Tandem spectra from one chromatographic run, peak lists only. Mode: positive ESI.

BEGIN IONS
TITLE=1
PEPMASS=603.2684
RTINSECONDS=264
415.1603 100
245.0657 52
227.0564 39
263.0792 28
416.1642 23
264.0818 10
246.0704 8
209.0473 5
397.1513 4
417.1746 3
END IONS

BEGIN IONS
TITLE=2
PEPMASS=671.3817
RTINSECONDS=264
671.3822 100
481.1181 5
END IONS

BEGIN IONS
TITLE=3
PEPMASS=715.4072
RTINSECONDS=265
715.4085 100
END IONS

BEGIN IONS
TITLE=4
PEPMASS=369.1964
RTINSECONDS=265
369.1955 100
366.6906 49
END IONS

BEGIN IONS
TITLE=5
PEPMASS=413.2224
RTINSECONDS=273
413.2226 100
410.7141 9
133.0853 5
END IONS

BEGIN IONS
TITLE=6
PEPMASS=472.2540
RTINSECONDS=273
472.2530 100
469.7408 8
177.1111 8
469.2478 7
144.0757 6
133.0848 5
277.0907 4
END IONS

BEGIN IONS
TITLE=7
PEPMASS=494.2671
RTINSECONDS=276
494.2676 100
133.0834 9
144.0750 9
491.2609 9
166.0884 6
177.1115 5
492.2641 4
END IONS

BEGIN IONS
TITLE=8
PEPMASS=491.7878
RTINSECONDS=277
133.0856 100
166.0879 71
177.1122 66
144.0766 64
469.7422 60
233.0670 53
262.1229 46
END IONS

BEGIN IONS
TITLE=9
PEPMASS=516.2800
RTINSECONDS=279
516.2797 100
133.0844 8
513.2701 8
513.7744 7
177.1085 5
144.0753 5
221.1373 3
166.0847 3
END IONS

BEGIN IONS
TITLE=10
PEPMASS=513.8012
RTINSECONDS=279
177.1092 100
133.0841 66
144.0775 59
166.0846 27
END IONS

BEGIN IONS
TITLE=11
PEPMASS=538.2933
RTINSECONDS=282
538.2943 100
133.0854 11
177.1084 4
535.7882 4
144.0759 3
END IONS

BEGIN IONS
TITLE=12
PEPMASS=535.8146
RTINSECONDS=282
133.0848 100
177.1100 63
144.0750 47
534.2661 29
189.0405 25
END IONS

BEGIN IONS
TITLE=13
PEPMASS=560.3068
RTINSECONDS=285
560.3057 100
558.3158 6
557.7955 6
166.0898 5
133.0854 5
177.1082 5
557.2929 4
144.0784 4
END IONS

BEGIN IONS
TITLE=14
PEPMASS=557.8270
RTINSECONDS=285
133.0847 100
144.0782 58
177.1122 41
178.1257 31
166.0896 29
188.1021 28
END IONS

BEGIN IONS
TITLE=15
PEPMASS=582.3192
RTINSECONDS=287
582.3198 100
177.1116 9
144.0739 7
133.0854 6
579.8087 5
579.3170 4
END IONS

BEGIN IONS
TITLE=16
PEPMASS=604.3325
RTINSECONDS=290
604.3340 100
177.1120 7
133.0856 5
144.0747 5
END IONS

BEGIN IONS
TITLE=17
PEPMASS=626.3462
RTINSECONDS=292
626.3471 100
144.0753 7
623.8452 6
133.0832 5
166.0870 4
624.3423 4
623.3408 4
177.1067 3
221.1363 3
END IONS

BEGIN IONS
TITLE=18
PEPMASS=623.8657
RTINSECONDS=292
133.0847 100
144.0743 97
177.1087 61
188.1022 58
166.0892 56
622.0223 46
END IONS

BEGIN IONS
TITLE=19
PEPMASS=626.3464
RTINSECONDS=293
626.3461 100
133.0861 9
144.0750 6
177.1089 5
END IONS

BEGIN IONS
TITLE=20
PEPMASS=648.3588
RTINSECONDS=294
648.3610 100
133.0847 13
177.1110 6
188.0979 3
END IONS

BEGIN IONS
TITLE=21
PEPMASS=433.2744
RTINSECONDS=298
433.2733 100
END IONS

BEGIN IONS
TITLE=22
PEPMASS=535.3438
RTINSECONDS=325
535.3423 100
133.0836 5
END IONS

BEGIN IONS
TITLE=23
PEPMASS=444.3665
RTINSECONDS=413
307.2602 100
444.3646 45
308.2631 32
99.0448 18
325.2714 17
245.2224 17
135.1163 14
263.2313 11
95.0861 10
109.1003 9
163.1467 8
119.0851 8
133.1010 7
149.1299 7
END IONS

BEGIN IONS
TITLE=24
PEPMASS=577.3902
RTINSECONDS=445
577.3905 100
END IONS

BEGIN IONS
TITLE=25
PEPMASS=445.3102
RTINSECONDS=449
445.3109 100
325.2774 6
326.2737 4
END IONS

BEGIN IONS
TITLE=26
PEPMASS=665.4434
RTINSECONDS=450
665.4433 100
665.9290 3
END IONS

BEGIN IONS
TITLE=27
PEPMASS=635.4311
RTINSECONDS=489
635.4318 100
339.1554 7
144.0766 5
633.3600 5
177.1110 4
END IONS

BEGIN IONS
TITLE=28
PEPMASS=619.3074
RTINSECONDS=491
619.3078 100
499.3597 13
617.3627 7
133.0842 4
500.3611 3
539.3502 2
END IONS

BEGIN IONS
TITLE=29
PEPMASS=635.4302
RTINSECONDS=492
635.4305 100
133.0867 5
553.3037 5
END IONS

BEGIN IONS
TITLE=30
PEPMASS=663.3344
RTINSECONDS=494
663.3351 100
661.3946 7
563.4212 6
543.3710 5
177.1136 4
END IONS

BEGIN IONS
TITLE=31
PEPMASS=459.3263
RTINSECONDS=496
459.3251 100
354.3317 17
355.3335 3
END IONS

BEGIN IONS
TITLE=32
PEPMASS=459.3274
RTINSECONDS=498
459.3251 100
354.3379 7
END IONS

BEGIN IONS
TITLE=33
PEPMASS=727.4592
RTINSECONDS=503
727.4586 100
724.4511 3
END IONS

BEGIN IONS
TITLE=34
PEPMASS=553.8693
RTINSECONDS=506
551.3539 100
552.3564 53
177.1102 10
333.1814 8
144.0756 6
199.0934 5
END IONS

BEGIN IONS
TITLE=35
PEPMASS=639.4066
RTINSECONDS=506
639.4066 100
177.1104 1
END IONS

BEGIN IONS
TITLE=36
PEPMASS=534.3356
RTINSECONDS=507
534.3353 100
177.1102 8
133.0863 7
531.3227 6
525.2866 6
END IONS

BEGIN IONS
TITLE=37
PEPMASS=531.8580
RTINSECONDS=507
133.0853 100
144.0771 94
177.1113 64
529.3765 43
333.1808 42
166.0885 40
525.2907 39
375.1985 36
END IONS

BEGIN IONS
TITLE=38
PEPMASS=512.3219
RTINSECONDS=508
512.3202 100
144.0747 9
177.1107 8
509.3268 8
133.0838 8
333.1833 7
289.1576 6
377.2120 6
510.3289 5
188.0989 5
END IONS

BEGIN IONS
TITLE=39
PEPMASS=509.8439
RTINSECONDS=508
507.3268 100
508.3321 37
144.0743 8
133.0861 7
177.1102 7
333.1840 5
166.0850 4
171.0586 3
END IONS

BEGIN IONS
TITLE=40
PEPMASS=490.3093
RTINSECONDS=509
490.3083 100
144.0760 9
487.8076 7
333.1876 7
177.1121 7
487.3552 7
133.0845 6
289.1585 6
135.1005 5
188.0998 4
221.1351 4
331.1629 4
END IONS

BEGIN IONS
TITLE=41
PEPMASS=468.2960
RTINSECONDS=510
468.2964 100
333.1836 9
177.1111 8
465.3080 8
133.0842 7
144.0765 6
289.1626 6
421.2381 5
END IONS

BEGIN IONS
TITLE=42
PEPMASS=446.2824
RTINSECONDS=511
446.2831 100
283.2619 12
333.1888 11
177.1108 10
444.3274 9
443.3252 6
END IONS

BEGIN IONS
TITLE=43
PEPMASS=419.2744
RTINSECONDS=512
419.2737 100
297.2728 14
298.2802 9
293.1320 6
333.1644 3
127.0355 3
171.0596 3
294.1366 2
299.2826 2
177.1102 2
END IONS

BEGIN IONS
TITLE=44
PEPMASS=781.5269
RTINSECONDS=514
781.5265 100
177.1123 2
END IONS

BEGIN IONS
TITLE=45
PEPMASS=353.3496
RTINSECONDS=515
353.3493 100
324.3204 14
END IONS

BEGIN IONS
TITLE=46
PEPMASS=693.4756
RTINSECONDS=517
693.4753 100
133.0843 1
END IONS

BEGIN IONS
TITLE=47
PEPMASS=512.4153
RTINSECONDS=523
133.0855 100
177.1095 50
495.3840 23
169.1924 17
327.1970 16
257.2462 13
213.2182 10
178.1105 9
496.3855 9
265.1568 8
221.1363 8
214.2207 7
134.0898 7
127.1454 6
END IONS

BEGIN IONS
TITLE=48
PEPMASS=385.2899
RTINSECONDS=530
385.2885 100
297.2746 26
298.2795 6
283.2598 4
324.3221 2
325.3241 2
369.1217 2
END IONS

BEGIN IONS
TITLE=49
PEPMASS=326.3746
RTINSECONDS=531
326.3735 100
186.2180 40
184.2065 6
187.2209 5
END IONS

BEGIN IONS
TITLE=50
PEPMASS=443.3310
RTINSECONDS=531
443.3289 100
309.2740 44
310.2799 14
323.2947 4
311.2784 3
END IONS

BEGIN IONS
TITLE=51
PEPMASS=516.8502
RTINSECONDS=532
283.2599 100
187.1315 68
177.1091 57
144.0764 52
311.2932 52
284.2632 49
133.0859 43
431.3833 41
333.1835 38
289.1575 34
514.4508 29
END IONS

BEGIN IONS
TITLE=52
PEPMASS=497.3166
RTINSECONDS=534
497.3152 100
166.0898 11
133.0862 9
333.1825 8
177.1098 7
377.2100 6
331.1649 5
END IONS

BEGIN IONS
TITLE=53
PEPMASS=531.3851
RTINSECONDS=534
531.3852 100
END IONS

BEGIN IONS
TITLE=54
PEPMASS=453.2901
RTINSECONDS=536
453.2922 100
177.1125 11
377.2211 11
333.1871 10
END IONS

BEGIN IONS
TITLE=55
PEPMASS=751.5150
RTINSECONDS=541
751.5163 100
133.0863 4
END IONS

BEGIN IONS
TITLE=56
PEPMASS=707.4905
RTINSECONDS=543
707.4906 100
END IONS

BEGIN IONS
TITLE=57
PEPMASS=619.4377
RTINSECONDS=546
619.4389 100
133.0893 1
END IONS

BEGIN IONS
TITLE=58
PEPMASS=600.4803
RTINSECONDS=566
311.2909 100
215.1259 74
600.4807 38
312.2963 20
216.1282 13
213.1057 6
97.0998 6
END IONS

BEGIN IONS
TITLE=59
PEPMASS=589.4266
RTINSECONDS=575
589.4266 100
133.0876 1
END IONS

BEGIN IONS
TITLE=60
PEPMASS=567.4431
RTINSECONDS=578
311.2907 100
215.1238 84
312.2913 12
283.2559 8
133.0833 4
END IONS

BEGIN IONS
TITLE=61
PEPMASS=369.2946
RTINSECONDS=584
369.2944 100
106.0858 25
311.2942 23
354.3320 11
END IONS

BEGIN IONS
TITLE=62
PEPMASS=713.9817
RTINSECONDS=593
133.0847 100
377.2124 72
144.0757 65
177.1100 64
188.1010 53
166.0879 52
421.2388 35
232.1293 33
210.1096 31
333.1850 30
END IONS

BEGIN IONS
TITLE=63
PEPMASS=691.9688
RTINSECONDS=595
133.0862 100
177.1123 84
377.2127 61
144.0764 59
221.1364 54
188.1006 47
166.0894 40
210.1139 40
421.2492 37
333.1862 32
232.1244 25
155.0947 25
265.1592 22
690.4305 21
END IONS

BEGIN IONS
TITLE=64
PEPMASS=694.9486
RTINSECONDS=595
694.9459 100
692.4961 15
691.4990 15
133.0860 10
177.1116 9
188.1006 8
333.1848 7
166.0872 7
144.0767 6
265.1673 5
289.1574 5
419.2257 4
END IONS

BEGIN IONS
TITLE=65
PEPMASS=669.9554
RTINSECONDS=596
144.0759 100
177.1109 73
133.0859 69
377.2101 56
166.0866 41
221.1376 39
421.2372 35
155.0956 26
188.0991 26
311.2901 25
333.1840 25
124.0836 23
210.1108 22
289.1603 19
END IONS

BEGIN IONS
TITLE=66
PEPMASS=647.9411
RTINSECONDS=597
133.0840 100
177.1112 92
188.1012 74
166.0872 56
144.0767 54
377.2104 45
421.2430 31
155.0988 24
210.1127 24
515.3485 24
419.2179 24
333.1836 19
131.0739 19
221.1345 18
END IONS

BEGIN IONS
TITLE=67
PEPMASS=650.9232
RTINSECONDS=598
650.9197 100
647.4670 22
648.4703 20
166.0875 14
188.0990 11
177.1104 11
133.0847 9
377.2147 9
144.0770 8
210.1107 4
END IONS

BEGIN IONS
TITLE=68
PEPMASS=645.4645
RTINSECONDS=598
133.0855 100
177.1105 81
166.0878 62
221.1374 54
377.2095 34
144.0761 32
421.2373 32
102.0667 31
311.2908 31
188.1016 27
210.1115 25
287.1422 25
265.1632 25
333.1856 24
END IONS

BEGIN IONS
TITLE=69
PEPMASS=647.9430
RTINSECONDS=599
133.0850 100
144.0743 75
311.2903 56
178.1165 54
166.0884 47
177.1098 46
419.2172 45
377.2133 45
134.0876 39
188.1007 34
613.3525 34
221.1379 33
457.3072 32
117.0883 32
END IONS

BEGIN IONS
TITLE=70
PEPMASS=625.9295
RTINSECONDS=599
133.0854 100
177.1124 76
144.0750 74
166.0871 43
421.2377 42
221.1339 32
333.1847 32
188.1045 28
377.2141 26
419.2203 25
210.1158 22
265.1616 20
463.2405 20
427.3012 20
END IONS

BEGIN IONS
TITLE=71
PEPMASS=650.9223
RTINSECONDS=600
647.4695 100
648.4708 95
650.9196 61
177.1105 7
648.8943 5
END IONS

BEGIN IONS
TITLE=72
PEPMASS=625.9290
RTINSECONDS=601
133.0848 100
177.1088 70
188.0993 62
283.2562 61
144.0751 61
221.1356 46
333.1820 41
166.0892 39
377.2136 36
421.2455 31
124.0779 29
551.2908 26
413.2897 25
102.0681 25
END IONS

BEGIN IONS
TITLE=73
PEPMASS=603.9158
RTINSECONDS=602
177.1089 100
133.0860 93
188.0982 57
333.1848 43
144.0753 41
166.0876 37
377.2108 36
419.2141 35
311.2898 32
421.2341 30
155.0949 29
515.3594 24
357.3241 22
413.2823 22
END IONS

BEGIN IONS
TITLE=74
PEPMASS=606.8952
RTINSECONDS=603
604.4460 100
603.4406 68
606.8934 65
133.0848 11
144.0793 5
421.2361 5
377.2076 4
177.1090 4
END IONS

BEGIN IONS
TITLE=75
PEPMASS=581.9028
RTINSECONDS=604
133.0856 100
177.1104 90
283.2606 83
421.2388 62
333.1895 62
144.0751 56
377.2084 56
221.1373 47
284.2598 38
199.1284 36
166.0859 34
188.0988 33
311.2939 30
331.1693 28
END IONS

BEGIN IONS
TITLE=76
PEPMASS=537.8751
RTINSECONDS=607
177.1107 100
144.0750 86
133.0855 83
377.2129 53
283.2574 40
331.1717 38
333.1845 33
525.2861 25
166.0869 25
195.1214 21
471.3176 20
END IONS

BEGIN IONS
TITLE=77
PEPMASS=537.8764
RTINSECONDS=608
133.0842 100
177.1100 57
377.2123 53
166.0882 39
144.0755 30
188.1003 29
289.1614 26
END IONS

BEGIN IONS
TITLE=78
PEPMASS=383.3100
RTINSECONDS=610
383.3103 100
368.3831 12
338.3764 5
END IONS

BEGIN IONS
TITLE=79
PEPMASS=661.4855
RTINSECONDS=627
661.4847 100
END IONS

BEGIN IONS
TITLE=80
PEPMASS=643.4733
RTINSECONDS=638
643.4728 100
641.4429 5
END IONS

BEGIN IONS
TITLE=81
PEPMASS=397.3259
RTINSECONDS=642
397.3250 100
311.2899 7
382.4047 4
END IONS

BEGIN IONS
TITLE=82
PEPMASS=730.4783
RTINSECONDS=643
730.4743 100
144.0779 9
166.0876 9
133.0862 9
177.1086 7
377.2099 7
210.1165 7
188.1012 6
421.2379 5
333.1889 5
END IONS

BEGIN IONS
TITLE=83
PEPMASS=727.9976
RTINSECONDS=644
133.0847 100
177.1107 53
333.1884 50
144.0751 49
166.0850 46
188.1005 46
419.2136 29
117.0913 27
377.2144 27
221.1326 25
298.1580 25
210.1141 25
232.1268 25
178.1097 24
END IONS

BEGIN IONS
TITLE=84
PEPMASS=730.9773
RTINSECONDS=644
730.9791 100
144.0770 13
177.1108 11
166.0847 11
333.1838 10
133.0849 10
421.2420 9
117.0922 7
221.1364 6
END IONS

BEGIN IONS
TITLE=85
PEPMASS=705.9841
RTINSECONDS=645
133.0851 100
166.0871 87
177.1108 78
210.1126 52
144.0744 50
188.1000 45
377.2113 39
232.1265 34
333.1884 30
178.1116 28
375.1912 28
102.0681 28
385.3618 21
428.2917 21
END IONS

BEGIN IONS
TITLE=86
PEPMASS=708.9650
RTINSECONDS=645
708.9644 100
144.0754 8
133.0850 6
210.1144 5
177.1095 5
166.0876 4
221.1347 4
336.2484 3
276.1529 3
232.1238 3
END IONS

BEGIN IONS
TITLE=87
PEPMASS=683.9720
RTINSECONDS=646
177.1107 100
144.0754 90
133.0866 86
166.0885 64
377.2129 47
221.1369 37
333.1834 34
421.2350 27
102.0690 25
210.1166 23
188.0995 21
178.1122 21
305.1512 20
341.3372 19
END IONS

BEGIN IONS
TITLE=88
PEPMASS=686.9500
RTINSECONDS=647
686.9506 100
144.0743 12
166.0882 9
133.0837 8
377.2099 5
188.1008 5
177.1118 5
455.3329 2
421.2433 2
444.2965 2
331.1697 2
END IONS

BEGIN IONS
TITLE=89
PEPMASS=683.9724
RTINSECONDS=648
133.0859 100
177.1104 100
166.0889 83
144.0760 76
210.1148 59
333.1863 55
377.2126 46
499.3548 35
188.1029 34
309.1925 32
232.1222 25
463.2650 25
465.2610 25
639.3571 23
END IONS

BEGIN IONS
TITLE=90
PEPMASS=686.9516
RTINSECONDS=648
686.9525 100
177.1104 13
166.0870 9
133.0849 8
144.0742 8
188.1056 8
421.2400 7
413.2905 4
221.1344 4
END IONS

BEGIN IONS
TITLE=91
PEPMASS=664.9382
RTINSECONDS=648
664.9358 100
144.0732 6
232.1235 6
166.0906 6
177.1105 5
333.1833 5
499.3562 3
657.3524 3
254.1347 3
221.1394 3
133.0849 3
188.1024 3
377.2147 3
613.3497 3
END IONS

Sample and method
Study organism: Homo sapiens
Instrument: maXis
Sample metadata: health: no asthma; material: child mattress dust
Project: Mattress Dust
